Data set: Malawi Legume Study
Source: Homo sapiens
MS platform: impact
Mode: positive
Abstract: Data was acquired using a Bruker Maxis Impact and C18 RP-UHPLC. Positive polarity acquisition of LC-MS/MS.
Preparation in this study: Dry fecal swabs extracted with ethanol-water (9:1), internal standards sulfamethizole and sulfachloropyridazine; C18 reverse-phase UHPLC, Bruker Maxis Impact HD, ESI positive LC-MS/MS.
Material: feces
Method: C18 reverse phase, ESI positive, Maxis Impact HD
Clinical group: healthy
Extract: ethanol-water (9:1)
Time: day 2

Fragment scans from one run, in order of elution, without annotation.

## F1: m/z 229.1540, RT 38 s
**>25%** 229.1524
**<25%** 84.0860 99.0622 100.0833 102.9733 107.0677 110.0767 114.9720 124.9996 129.1032 141.0781 162.0096 163.9396 164.0777 181.9472 183.1029 183.1503 185.0217 186.9991 187.1351 195.0158 200.9178 204.9630 205.0133 207.0538 212.1089 225.0477 225.1569

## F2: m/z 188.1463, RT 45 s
**>25%** 128.1059 145.1339
**<25%** 86.0973 129.1176 146.1390 163.9398 169.1314 181.9481 188.1474

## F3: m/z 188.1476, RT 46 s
**>25%** 86.0972 128.1075 145.1325
**<25%** 118.9409 127.1221 129.1117 146.1355 169.1324 188.1464

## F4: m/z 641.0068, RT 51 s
**>25%** 168.0218 200.0572 209.0437 246.1037 259.8410 272.0500 293.0883 294.9686 329.9574 331.2371 340.0896 347.1779 349.9691 356.8727 385.9242 388.1216 391.0940 397.6730 408.3644 423.4061 430.9231 456.1171 458.4261 460.0460 508.9813 511.1644 550.5250 555.6960 559.9406 571.4102 575.8176 581.9676 582.7692 583.2474 594.2351 602.0146

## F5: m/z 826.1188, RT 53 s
**>25%** 188.0698 622.0284
**<25%** 146.0661 203.0542 205.0953 206.0965 269.9340 455.9807 477.9821 540.0070 558.0341 594.9936 621.9799 623.0352

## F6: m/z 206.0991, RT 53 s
**>25%** 146.0596 188.0697
**<25%** 118.0646 130.0667 132.0798 142.0661 143.0738 144.0796 147.0654 159.0907 170.0614 189.0723

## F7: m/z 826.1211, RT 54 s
**>25%** 205.0963 622.0305
**<25%** 188.0696 203.0506 413.9767 623.0293

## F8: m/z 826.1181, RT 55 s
**>25%** 622.0288
**<25%** 146.0586 188.0695 205.0960 206.0989 477.9916 540.0009 623.0325

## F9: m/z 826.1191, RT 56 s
**>25%** 188.0700 205.0976 622.0301
**<25%** 146.0643 540.0106 623.0191

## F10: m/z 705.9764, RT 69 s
**>25%** 644.0049
**<25%** 154.9940 193.0654 246.9235 249.9677 251.9508 263.0025 266.9668 270.9768 281.0470 314.9666 332.9318 351.9612 367.1745 374.9653 381.9579 392.4376 397.7043 405.0436 420.8261 455.9792 479.2625 480.9280 484.9103 519.9000 528.0152 542.9708 582.2313 597.9376 602.0066 622.0204 631.1646 637.6649 645.0126 685.9811 705.9800

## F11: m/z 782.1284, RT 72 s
**>25%** 144.0800 161.1062
**<25%** 128.0556 132.0825 145.0825 162.1161 171.1085 245.0639 371.8944 398.9023 400.9661 404.8732 413.4779 441.4789 478.4709 491.8210 494.5166 509.2857 526.0480 529.9050 571.1943 581.9260 583.0289 586.8305 609.0468 621.9167 622.0385 644.0118 645.0364 647.9669 655.9910 677.0015 701.9678 705.9860 711.1340 756.9812

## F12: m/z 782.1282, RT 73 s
**>25%** 144.0806 161.1066
**<25%** 145.0859 162.1140 167.0261 263.8898 267.9288 311.9486 333.0318 334.1586 339.0168 369.9891 384.8972 399.0978 443.5229 450.9073 474.8452 494.9399 499.0883 517.4551 566.4426 569.8563 570.3444 598.0628 599.0104 622.0178 629.9527 635.4634 636.6602 644.0118 655.7088 681.1479 695.0322 715.4555 739.8098 756.1600

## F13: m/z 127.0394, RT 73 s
**>25%** 84.9618 102.9716 127.0371
**<25%** 82.0640 114.9736 120.9847 123.9917

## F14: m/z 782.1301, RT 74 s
**>25%** 144.0807 161.1085 162.1100 622.0268
**<25%** 145.0515 145.0828 157.0425 161.0339 248.9120 287.9461 294.9391 360.9891 368.8654 370.9698 422.5002 440.5016 455.9833 516.8659 518.8928 519.5306 533.4238 543.9260 549.8431 569.1179 581.9554 600.5125 623.0405 638.8097 645.3086 654.0181 660.3871 694.9259 709.4265 724.5482 735.9851 739.9648

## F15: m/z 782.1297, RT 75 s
**>25%** 144.0801 161.1065 622.0306
**<25%** 145.0816 157.0487 162.1096 165.0196 167.0460 176.8944 362.0151 394.0058 411.4044 456.5566 503.9258 514.0219 528.8939 540.0032 545.8171 550.0587 572.2912 608.5602 621.6088 623.0163 640.9750 679.6461 694.9360 696.1813 703.1074 706.4711 745.9257

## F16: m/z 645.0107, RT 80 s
**>25%** 269.0309 490.9506 602.0002 618.9813 641.4628 643.0234 645.0145
**<25%** 125.0698 290.0224 306.9735 318.0103 319.1284 368.9588 417.9644 491.1634 507.8348 512.9041 514.0076 542.0673 545.1016 561.5383 562.2288 564.4284 564.9599 571.4648 583.1392 583.6990 586.8454 597.2719 603.0384 605.0027 606.2218 622.0516 623.2561 641.0799 642.0281

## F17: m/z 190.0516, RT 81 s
**>25%** 162.0563 190.0498
**<25%** 84.9460 97.1049 102.9734 120.0796 121.0985 125.9884 144.0440 146.0237 147.0560 149.9569 155.0049 159.0316 163.0576 167.9759 178.9548

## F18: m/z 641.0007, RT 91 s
**>25%** 153.1255 171.9529 182.9750 242.0770 309.1064 312.9328 331.2121 332.0763 360.7740 393.9591 400.0950 403.9290 423.9435 427.9136 427.9931 440.5226 441.0768 444.3535 462.8051 469.0106 471.4145 475.1027 498.5410 505.0887 519.3757 527.2751 541.0550 542.0106 574.5988 582.0247 583.0044 585.9180 602.0089 602.0512 638.0517 639.1812

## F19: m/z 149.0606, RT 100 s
**>25%** 149.0583
**<25%** 88.0166 102.0483 104.0075 105.0362 122.0191 128.0219 130.0052 130.9677 131.9314 131.9734 131.9916 132.0121 135.0222 138.0923 139.0540

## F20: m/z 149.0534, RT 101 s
**>25%** 102.0281 105.0314 137.9944
**<25%** 80.9913 109.0330 125.0022 126.9983 129.1403

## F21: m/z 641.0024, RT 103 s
**>25%** 202.9527 242.1491 262.7495 265.9517 275.9533 381.8757 397.4075 401.9423 491.8091 509.4097 518.0041 522.0367 582.3809 586.3023 602.0291
**<25%** 170.0024 213.0104 267.9484 288.8898 331.2171 351.9157 416.9592 432.9538 469.0806 473.9648 481.1554 495.8867 501.9761 540.0237 547.9648 581.4841 582.0117 622.0368 624.0356 625.0563 639.4299

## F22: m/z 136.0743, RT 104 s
**>25%** 136.0754
**<25%** 98.0187 105.0343 107.0409 112.9901 125.0436 126.9257

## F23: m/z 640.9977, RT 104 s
**>25%** 372.2282 392.9413 410.1479 423.3737 492.5801 539.9911 547.0914 581.0419 582.0150 602.0035 602.0327 603.1382 641.0030
**<25%** 149.0607 185.9500 188.9790 190.9586 212.9158 219.0212 228.9089 250.9674 253.0132 283.0642 337.0984 356.0452 391.4630 395.8308 478.0002 479.0042 484.8703 500.2574 524.6162 562.0091 577.6838 601.9468 637.9676

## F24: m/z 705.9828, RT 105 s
**>25%** 644.0120
**<25%** 89.1086 129.9653 204.0879 216.0900 226.0921 313.0265 317.0939 338.0802 370.8617 375.0741 375.2377 375.9062 393.9094 402.9863 410.0341 416.5130 425.1896 472.2771 484.0015 522.0873 526.0933 586.1796 595.5997 603.0071 603.9804 611.9150 622.0339 624.0455 627.1630 643.7236 643.9603 645.0058 677.9602 681.2077 705.9742

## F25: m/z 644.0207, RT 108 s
**>25%** 584.9778 641.0056 641.5123
**<25%** 169.0179 201.0057 271.8297 285.9417 287.9428 296.9471 309.9484 336.9413 409.0212 430.0558 431.3990 446.9071 481.9995 488.7543 502.9398 513.0013 517.5480 520.7789 571.5039 574.6019 578.9612 582.5945 614.0583 638.8951 640.4373 641.4691 642.0135 642.2884 642.3905

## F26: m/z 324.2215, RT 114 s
**>25%** 118.0872 127.0025 127.0505 128.0664 129.0558 135.0015 160.9383 179.0240 179.0702 181.0357 197.1323 201.0450 203.0604 215.0204 258.0685 265.0439 265.2521 277.0206 288.1253 289.1796 298.0299 302.0998 305.9858 307.0709 307.1308 310.2073 313.9731 322.1606

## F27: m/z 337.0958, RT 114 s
**>25%** 120.0790 219.1483 220.1549 247.1439 248.1452 328.6987
**<25%** 81.0619 84.0459 87.0644 91.0535 117.0909 122.0586 154.9962 174.1312 177.1083 185.8569 193.0770 205.0927 222.1492 252.9790 261.1209 267.0321 286.9803 312.1117 314.0484 317.3692 321.2083 331.2182 332.2339

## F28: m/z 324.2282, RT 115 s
**>25%** 324.2266
**<25%** 87.0570 101.0233 126.0530 132.0810 153.0691 178.0269 180.1525 193.0618 195.1146 197.1285 206.1436 217.0711 220.0915 238.0893 243.2092 250.0006 250.9455 251.1592 263.0400 278.9832 279.9982 283.8990 285.2847 300.8230 301.0245 306.9615 322.2223

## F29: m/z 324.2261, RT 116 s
**>25%** 324.2281
**<25%** 83.0854 149.0136 149.1366 153.0652 158.9933 177.0156 179.0812 186.1031 197.1324 200.0392 206.0601 209.0791 213.0697 218.1243 224.1779 241.0546 246.1080 256.1598 256.1769 262.9605 263.1277 264.9722 273.0505 275.1509 279.1516 291.0775 301.7602 314.7034 320.9323 322.1410

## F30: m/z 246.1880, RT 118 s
**>25%** 86.0963
**<25%** 87.0999 192.0843 199.1786 227.1028 227.1781
